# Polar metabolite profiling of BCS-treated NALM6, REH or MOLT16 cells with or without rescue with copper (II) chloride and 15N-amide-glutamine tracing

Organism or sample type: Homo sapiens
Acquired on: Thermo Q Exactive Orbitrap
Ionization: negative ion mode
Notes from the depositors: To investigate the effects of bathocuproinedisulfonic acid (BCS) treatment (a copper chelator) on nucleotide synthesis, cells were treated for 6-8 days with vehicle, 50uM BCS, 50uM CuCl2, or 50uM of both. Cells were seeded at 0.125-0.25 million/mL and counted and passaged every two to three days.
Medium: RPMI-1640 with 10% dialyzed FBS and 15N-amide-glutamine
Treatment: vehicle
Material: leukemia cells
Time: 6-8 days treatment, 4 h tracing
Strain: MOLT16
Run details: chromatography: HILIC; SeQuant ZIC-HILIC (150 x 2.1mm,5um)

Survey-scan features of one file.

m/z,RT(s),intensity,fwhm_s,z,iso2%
201.003,270,5.8e6,32,-,-
189.993,270,4.9e6,20,-,-
394.753,270,4.5e6,7,-,-
395.168,270,3.6e6,6,-,-
277.991,270,3.5e6,7,-,-
275.973,271,6.1e6,21,-,-
790.939,271,2.6e8,20,1,23
122.993,271,7.7e7,42,-,-
110.993,271,7.5e7,10,-,-
139.991,271,3.5e7,35,-,-
205.987,271,2.5e7,38,-,-
213.993,271,2.5e7,25,-,-
140.983,271,2.4e7,35,-,-
258.978,271,1.6e7,8,-,-
124.996,271,1.5e7,33,-,-
87.885,271,1.2e7,19,-,-
216.980,271,1.1e7,33,-,-
215.995,271,7.4e6,25,-,-
794.935,271,6.8e6,20,-,-
175.011,271,6.6e6,23,-,-
394.931,271,4.7e6,11,-,-
257.956,271,4.5e6,7,-,-
124.988,271,4.1e6,23,-,-
197.482,271,4.0e6,19,-,-
205.975,271,3.5e6,20,-,-
184.024,271,3.2e6,10,-,-
257.940,271,3.2e6,8,-,-
257.971,273,2.0e7,7,-,-
394.944,273,1.4e7,12,-,-
244.974,273,1.1e7,21,-,-
226.010,273,5.8e6,21,-,-
398.968,273,4.1e6,22,-,-
260.991,274,1.7e8,3,1,9
138.021,274,6.9e7,15,1,-
243.990,274,8.2e6,4,-,-
257.982,276,3.5e9,5,1,-
229.987,276,3.2e8,5,-,-
275.980,276,6.9e7,5,-,-
273.977,276,6.9e7,5,-,-
303.975,276,5.4e7,5,-,-
231.990,276,3.3e7,5,-,-
231.983,276,2.8e7,5,-,-
261.981,276,2.5e7,5,-,-
258.979,276,1.8e7,11,-,-
395.175,276,4.8e6,16,1,-
234.986,277,3.3e6,6,-,-
232.974,277,3.3e7,5,-,-
276.988,277,3.2e7,5,-,-
245.982,277,1.7e7,5,1,-
394.939,277,1.5e7,26,-,-
394.992,277,1.3e7,12,-,-
394.987,277,9.8e6,4,-,-
308.991,277,6.3e6,4,-,-
395.000,277,5.8e6,4,-,-
398.956,277,5.0e6,4,-,-
278.984,277,3.1e6,5,-,-
260.991,280,1.7e8,4,1,9
427.941,283,4.8e6,16,-,-
152.990,283,2.4e8,75,1,1
110.993,283,8.0e7,7,-,-
196.980,283,3.9e7,33,2,-
231.990,283,3.7e7,16,-,-
184.962,283,2.4e7,14,-,-
198.991,283,1.6e7,16,-,-
154.964,283,1.4e7,16,-,-
193.009,283,1.3e7,16,-,-
259.969,283,5.7e6,5,-,-
106.997,283,5.6e6,6,-,-
126.970,283,5.3e6,14,-,-
177.980,283,5.3e6,16,-,-
121.001,283,4.7e6,16,-,-
123.988,283,4.1e6,23,-,-
153.990,283,3.6e6,16,-,-
228.952,283,3.6e6,13,-,-
625.949,283,3.3e6,6,-,-
200.014,283,3.1e6,16,-,-
258.092,284,1.3e7,6,-,-
87.884,284,5.8e6,13,-,-
189.993,284,5.1e6,23,-,-
428.933,284,4.4e6,10,-,-
795.936,284,3.8e6,6,-,-
303.975,286,6.2e7,16,1,-
174.985,286,2.0e7,33,-,-
257.964,286,1.1e7,16,-,-
148.995,286,6.6e6,16,-,-
94.996,286,5.4e6,16,-,-
258.025,286,3.6e6,8,-,-
257.952,286,3.3e6,5,-,-
228.014,287,1.8e7,22,-,-
352.971,287,1.7e7,16,-,-
245.982,287,1.6e7,16,-,-
244.974,287,1.1e7,16,-,-
256.974,287,6.7e6,14,-,-
225.998,287,4.4e6,16,-,-
232.994,287,4.2e6,24,-,-
351.979,289,2.6e7,33,-,-
257.968,289,2.5e7,16,-,-
140.983,289,2.4e7,16,-,-
242.982,289,2.3e7,16,-,-
168.985,289,1.5e7,74,-,-
